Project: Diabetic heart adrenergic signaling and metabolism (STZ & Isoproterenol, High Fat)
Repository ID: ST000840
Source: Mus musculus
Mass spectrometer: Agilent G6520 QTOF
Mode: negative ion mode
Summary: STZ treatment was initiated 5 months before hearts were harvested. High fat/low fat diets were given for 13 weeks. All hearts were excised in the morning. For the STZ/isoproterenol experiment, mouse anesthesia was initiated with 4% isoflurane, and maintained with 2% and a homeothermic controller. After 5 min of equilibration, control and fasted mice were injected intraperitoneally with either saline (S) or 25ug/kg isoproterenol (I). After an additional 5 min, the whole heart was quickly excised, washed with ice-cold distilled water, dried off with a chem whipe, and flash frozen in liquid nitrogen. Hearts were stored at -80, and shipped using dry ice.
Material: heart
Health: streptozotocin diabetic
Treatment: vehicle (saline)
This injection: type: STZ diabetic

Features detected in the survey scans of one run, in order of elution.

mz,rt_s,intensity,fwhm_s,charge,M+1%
768.498,1842,2.1e3,115,-,-
779.477,1843,1.1e3,5,-,-
848.525,1844,2.4e3,90,-,-
700.475,1844,1.6e3,23,-,-
465.112,1844,1.3e3,18,1,34
285.084,1844,1.1e3,64,-,-
674.457,1844,1.0e3,122,-,-
793.543,1845,1.3e3,148,-,-
732.506,1846,1.0e3,43,-,-
208.061,1846,8.8e2,16,-,-
795.526,1847,3.5e3,137,-,-
830.458,1847,1.4e3,20,-,-
758.537,1850,1.5e3,120,-,-
779.466,1851,1.0e3,7,-,-
289.044,1852,9.9e2,47,-,-
831.464,1852,9.1e2,72,-,-
256.222,1853,1.4e3,244,-,-
873.557,1853,1.0e3,17,-,-
233.031,1855,9.9e2,27,-,-
770.502,1855,9.4e2,27,-,-
796.520,1856,2.1e3,122,-,-
849.519,1856,1.3e3,47,-,-
818.547,1857,4.2e3,164,-,-
995.974,1857,1.3e3,239,-,-
391.270,1857,9.4e2,19,-,-
873.567,1860,1.2e3,7,-,-
766.500,1861,1.8e3,77,-,-
285.085,1861,1.0e3,15,-,-
759.537,1862,1.0e3,50,-,-
832.515,1862,9.7e2,10,-,-
797.516,1863,8.6e2,43,-,-
700.474,1864,1.4e3,17,-,-
804.446,1866,1.5e3,47,-,-
407.138,1866,1.2e3,95,-,-
732.498,1866,9.9e2,23,1,53
327.216,1867,2.1e3,136,1,27
839.519,1867,8.8e2,9,-,-
289.042,1870,9.8e2,20,-,-
781.472,1870,9.6e2,41,-,-
211.067,1871,1.6e3,187,-,-
805.455,1872,1.3e3,38,-,-
716.486,1872,8.9e2,32,-,-
849.529,1873,1.2e3,75,1,46
813.499,1873,8.6e2,60,1,54
866.543,1874,9.4e2,8,-,-
479.279,1874,8.4e2,39,-,-
465.105,1875,1.3e3,42,-,-
831.456,1877,9.9e2,7,-,-
600.210,1878,1.3e3,137,-,-
832.470,1881,1.2e3,4,-,-
830.462,1882,1.4e3,85,-,-
779.508,1883,9.1e2,8,-,-
773.739,1883,8.5e2,8,-,-
227.188,1884,9.9e2,82,-,-
890.531,1884,9.1e2,48,-,-
712.427,1884,8.3e2,64,-,-
732.505,1886,1.0e3,15,-,-
890.543,1886,8.5e2,10,-,-
791.509,1887,8.5e2,44,-,-
586.471,1889,8.6e2,117,1,55
779.495,1889,8.5e2,17,-,-
479.154,1889,8.4e2,61,-,-
407.141,1889,8.3e2,6,-,-
316.864,1891,9.7e2,97,-,-
889.538,1892,2.2e3,84,-,-
797.518,1892,8.2e2,62,-,-
790.500,1894,1.2e3,12,-,-
879.558,1894,8.3e2,37,-,-
832.479,1896,1.0e3,31,-,-
779.513,1896,9.4e2,10,-,-
741.496,1897,2.6e3,43,-,-
247.037,1897,9.1e2,8,-,-
146.018,1898,1.1e3,59,-,-
770.514,1898,8.3e2,14,-,-
812.503,1899,2.7e3,92,-,-
779.498,1899,1.0e3,14,-,-
120.030,1899,9.3e2,32,-,-
890.540,1900,1.0e3,6,-,-
711.914,1900,8.6e2,36,-,-
303.217,1901,1.0e3,31,-,-
285.084,1902,1.2e3,73,-,-
465.111,1903,9.8e2,5,-,-
742.496,1903,8.9e2,48,-,-
802.514,1903,8.8e2,14,-,-
712.427,1904,1.1e3,56,-,-
838.524,1905,2.2e3,118,-,-
842.541,1905,9.0e2,42,-,-
668.547,1905,9.0e2,72,-,-
406.140,1906,2.6e3,175,-,-
809.551,1906,2.3e3,115,-,-
282.237,1906,9.0e2,30,-,-
233.034,1907,9.4e2,10,-,-
798.507,1909,1.2e3,46,-,-
870.804,1909,8.7e2,16,-,-
778.506,1910,2.5e3,63,-,-
755.459,1910,2.0e3,82,-,-
840.541,1911,3.2e3,110,-,-
890.532,1912,1.0e3,34,1,41
823.543,1913,1.0e3,29,-,-
808.549,1914,3.9e3,114,-,-
